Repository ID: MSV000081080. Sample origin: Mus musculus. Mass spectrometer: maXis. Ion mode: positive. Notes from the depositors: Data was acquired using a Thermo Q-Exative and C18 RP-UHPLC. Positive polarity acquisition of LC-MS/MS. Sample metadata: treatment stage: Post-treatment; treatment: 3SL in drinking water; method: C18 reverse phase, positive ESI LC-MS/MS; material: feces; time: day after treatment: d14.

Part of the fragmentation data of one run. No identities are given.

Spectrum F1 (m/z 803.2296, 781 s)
117.0935 [0.08]
137.1084 [0.05]
177.1257 [0.03]
186.1288 [0.04]
215.1428 [0.04]
294.9464 [0.03]
342.7207 [0.06]
350.2101 [0.03]
409.7736 [0.06]
438.2891 [0.03]
467.8272 [0.04]
496.3293 [0.05]
525.3503 [0.06]
554.8805 [0.09]
563.3887 [0.04]
612.9481 [0.03]
644.6001 [0.05]
662.9649 [0.04]
681.4736 [0.04]
703.2493 [0.04]
703.9928 [0.05]
737.5189 [0.04]
750.1567 [0.03]
757.7224 [0.04]
762.0253 [0.04]
783.9052 [0.03]
789.1530 [0.04]
803.2286 [1.00]

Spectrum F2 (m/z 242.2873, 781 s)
100.1142 [0.41]
101.1207 [0.11]
110.0986 [0.05]
128.1470 [0.16]
130.1622 [0.27]
132.9642 [0.07]
133.9724 [0.07]
142.1611 [1.00]
143.1632 [0.07]
143.9731 [0.06]
147.0015 [0.07]
149.9690 [0.06]
160.0868 [0.06]
180.0934 [0.10]
182.0998 [0.07]
184.2059 [0.15]
185.2115 [0.09]
186.2236 [0.23]
187.2300 [0.09]
192.8671 [0.11]
198.2156 [0.10]
208.0638 [0.11]
226.2195 [0.07]
228.8944 [0.07]
242.2863 [0.49]

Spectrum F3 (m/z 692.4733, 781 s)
81.0721 [0.15]
175.0338 [0.13]
184.9843 [0.13]
234.1790 [0.13]
243.8196 [0.16]
313.2065 [0.14]
357.9384 [0.16]
374.7285 [0.13]
382.9083 [0.14]
392.2480 [0.16]
403.3002 [0.14]
409.2735 [0.18]
416.2702 [0.23]
459.3000 [0.13]
470.3105 [0.13]
474.6577 [0.13]
496.8485 [0.14]
514.0147 [0.15]
526.6939 [0.16]
540.3752 [0.13]
542.0194 [0.15]
548.3824 [0.13]
613.9181 [0.15]
656.1898 [0.13]
671.7828 [0.13]
671.9426 [0.13]
689.2124 [0.17]
692.4771 [1.00]

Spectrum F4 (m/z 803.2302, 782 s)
117.0877 [0.04]
118.1052 [0.04]
186.1278 [0.06]
313.1925 [0.05]
331.2029 [0.07]
342.2211 [0.05]
351.7521 [0.05]
379.2488 [0.04]
447.2942 [0.05]
467.3191 [0.05]
467.8076 [0.04]
496.3367 [0.09]
525.8685 [0.05]
583.3984 [0.04]
611.3939 [0.04]
621.4202 [0.06]
622.4147 [0.08]
632.4436 [0.05]
641.9481 [0.04]
662.5710 [0.04]
728.5193 [0.05]
748.4862 [0.05]
748.9976 [0.05]
751.0501 [0.06]
757.5091 [0.05]
761.5031 [0.05]
763.8803 [0.05]
803.2292 [1.00]

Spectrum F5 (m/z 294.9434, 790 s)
90.9730 [0.10]
104.9376 [0.08]
115.9664 [0.70]
116.9758 [0.10]
117.9612 [1.00]
118.9614 [0.13]
119.9572 [0.13]
120.9438 [0.06]
120.9591 [0.12]
133.9338 [0.10]
133.9756 [0.18]
157.9865 [0.12]
158.9634 [0.09]
172.0877 [0.12]
185.9646 [0.07]
187.0805 [0.11]
198.2522 [0.06]
199.2387 [0.12]
207.0988 [0.08]
219.1270 [0.09]
229.9595 [0.16]
231.9574 [0.09]
235.1020 [0.07]
237.1185 [0.07]
250.1182 [0.07]
251.1410 [0.09]
254.2860 [0.10]
256.2707 [0.09]

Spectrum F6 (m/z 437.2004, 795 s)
104.9925 [0.13]
134.9823 [0.19]
163.0202 [0.18]
175.0998 [0.14]
184.9902 [0.13]
213.0109 [0.14]
214.2559 [0.13]
215.0614 [0.17]
231.0230 [0.14]
233.0060 [0.21]
233.0732 [0.13]
235.0227 [0.17]
244.9791 [0.13]
245.1161 [0.17]
252.8988 [0.15]
255.0595 [0.27]
255.0913 [0.17]
277.7616 [0.14]
325.2209 [0.13]
327.2286 [0.26]
331.1791 [0.17]
333.2880 [0.15]
392.1362 [0.15]
392.2783 [0.19]
403.1530 [0.14]
435.2951 [0.14]
435.3451 [0.13]
437.1997 [1.00]

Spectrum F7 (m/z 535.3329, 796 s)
163.0000 [0.10]
163.0227 [0.14]
163.9861 [0.10]
172.8866 [0.09]
205.0184 [0.10]
221.0026 [0.11]
231.1137 [0.11]
233.0034 [0.08]
233.0762 [0.09]
239.0609 [0.12]
290.9420 [0.09]
300.9656 [0.09]
301.2182 [0.08]
302.2146 [0.09]
311.0083 [0.10]
338.1581 [0.09]
354.1876 [0.11]
363.8037 [0.11]
364.2057 [0.09]
365.0979 [0.09]
413.1089 [0.14]
423.1945 [0.09]
423.2476 [0.10]
451.2796 [0.09]
532.3976 [0.10]
533.3369 [0.15]
533.3904 [0.17]
535.3319 [1.00]

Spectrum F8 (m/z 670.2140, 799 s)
117.0922 [0.09]
157.1064 [0.10]
158.9017 [0.09]
163.0026 [0.08]
186.1194 [0.08]
304.1611 [0.08]
358.9856 [0.10]
371.2273 [0.09]
372.2515 [0.09]
425.2750 [0.09]
449.2970 [0.08]
459.9787 [0.10]
471.0879 [0.08]
479.3218 [0.09]
488.3297 [0.09]
554.3756 [0.10]
554.8887 [0.09]
555.3712 [0.10]
575.8757 [0.09]
620.4106 [0.09]
621.4195 [0.11]
642.7958 [0.09]
656.9503 [0.09]
667.2063 [0.09]
667.4185 [0.42]
667.5126 [0.10]
668.4269 [0.11]
670.2140 [1.00]

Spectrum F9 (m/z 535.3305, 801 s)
145.9864 [0.14]
155.0312 [0.11]
162.9997 [0.09]
176.9779 [0.10]
202.0519 [0.10]
226.0823 [0.10]
232.9853 [0.09]
235.0137 [0.10]
254.9263 [0.10]
255.0646 [0.12]
271.9840 [0.09]
277.2054 [0.09]
283.0815 [0.12]
297.1360 [0.09]
299.1269 [0.10]
301.2176 [0.21]
322.0609 [0.09]
329.2053 [0.10]
333.1249 [0.09]
355.2699 [0.11]
367.2093 [0.09]
379.1912 [0.10]
388.1355 [0.09]
398.2306 [0.10]
403.1651 [0.11]
409.1866 [0.11]
424.1440 [0.09]
535.3354 [1.00]

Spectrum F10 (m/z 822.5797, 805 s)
132.9850 [0.12]
211.0052 [0.17]
248.1760 [0.17]
255.1614 [0.17]
314.1014 [0.13]
320.8670 [0.13]
345.2138 [0.12]
389.2536 [0.18]
430.2954 [0.16]
438.2935 [0.16]
447.3037 [0.13]
466.3019 [0.12]
467.8143 [0.13]
484.7032 [0.17]
496.8273 [0.13]
497.1198 [0.13]
506.3597 [0.18]
524.3525 [0.15]
525.3610 [0.15]
554.3830 [0.16]
583.4069 [0.20]
614.4071 [0.13]
619.5871 [0.13]
758.2000 [0.16]
765.5529 [0.14]
803.5652 [0.26]
817.5790 [0.12]
822.5757 [1.00]

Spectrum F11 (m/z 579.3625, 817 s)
90.9771 [0.12]
112.0513 [0.10]
139.0800 [0.12]
211.0278 [0.12]
220.9991 [0.15]
243.0999 [0.09]
250.0486 [0.09]
255.0337 [0.09]
289.0896 [0.13]
306.9995 [0.15]
310.1284 [0.11]
325.2094 [0.10]
327.2317 [0.15]
328.2798 [0.09]
343.2286 [0.11]
351.2301 [0.10]
372.2620 [0.09]
373.2344 [0.19]
379.8450 [0.10]
389.2278 [0.10]
426.2461 [0.09]
454.2269 [0.10]
515.0736 [0.09]
517.3642 [0.09]
531.2018 [0.09]
576.2654 [0.09]
576.4324 [0.10]
579.3586 [1.00]

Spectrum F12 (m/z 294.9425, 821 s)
90.9841 [0.11]
98.9623 [0.13]
104.9393 [0.11]
115.9663 [1.00]
116.9799 [0.11]
117.9616 [0.89]
118.9656 [0.10]
119.9545 [0.10]
120.9587 [0.12]
125.9638 [0.09]
130.9520 [0.10]
132.9502 [0.12]
133.9733 [0.16]
154.0373 [0.11]
156.0646 [0.12]
158.9651 [0.09]
161.1544 [0.09]
167.9862 [0.10]
169.0676 [0.10]
172.0896 [0.10]
203.9887 [0.09]
204.1506 [0.10]
206.1637 [0.09]
211.9552 [0.11]
223.1379 [0.13]
247.9699 [0.10]
254.2882 [0.09]
255.2843 [0.10]

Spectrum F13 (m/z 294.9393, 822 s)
74.0338 [0.13]
75.9273 [0.10]
76.9318 [0.08]
90.9872 [0.09]
92.9777 [0.09]
94.9432 [0.07]
115.9649 [1.00]
117.9595 [0.32]
118.9655 [0.18]
119.9548 [0.25]
121.9547 [0.08]
133.9752 [0.21]
135.9713 [0.14]
145.9656 [0.07]
152.9377 [0.07]
155.9344 [0.10]
158.9633 [0.24]
161.9669 [0.07]
166.9688 [0.08]
172.0859 [0.08]
173.0966 [0.08]
211.9470 [0.26]
222.8305 [0.06]
229.9573 [0.12]
231.9471 [0.07]
237.0453 [0.08]
251.1069 [0.09]
254.2816 [0.07]

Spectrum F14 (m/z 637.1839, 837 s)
90.9734 [0.20]
117.0902 [0.22]
135.1141 [0.24]
144.0759 [0.23]
158.9591 [0.21]
163.0030 [0.24]
242.2044 [0.23]
248.1654 [0.19]
261.0687 [0.28]
263.9902 [0.22]
267.0157 [0.20]
291.0830 [0.21]
320.9220 [0.22]
322.2303 [0.23]
365.2097 [0.21]
382.1284 [0.20]
384.7642 [0.21]
400.1265 [0.24]
453.5468 [0.21]
454.9577 [0.34]
487.1226 [0.22]
525.3682 [0.22]
605.6420 [0.24]
632.0240 [0.20]
633.3841 [0.27]
633.5992 [0.20]
635.3264 [0.22]
637.1859 [1.00]

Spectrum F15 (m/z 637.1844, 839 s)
58.9531 [0.15]
117.0902 [0.31]
126.9458 [0.12]
158.9645 [0.20]
162.9971 [0.23]
164.0048 [0.13]
186.0430 [0.13]
186.1325 [0.12]
191.0410 [0.12]
209.0426 [0.13]
320.8616 [0.12]
322.1963 [0.12]
331.2028 [0.13]
336.0649 [0.13]
355.1816 [0.12]
377.9125 [0.12]
380.2426 [0.12]
457.0465 [0.13]
467.3145 [0.20]
496.3278 [0.23]
496.8292 [0.12]
497.3287 [0.13]
516.3489 [0.13]
554.3712 [0.13]
633.1993 [0.12]
633.6646 [0.12]
634.1132 [0.14]
637.1802 [1.00]
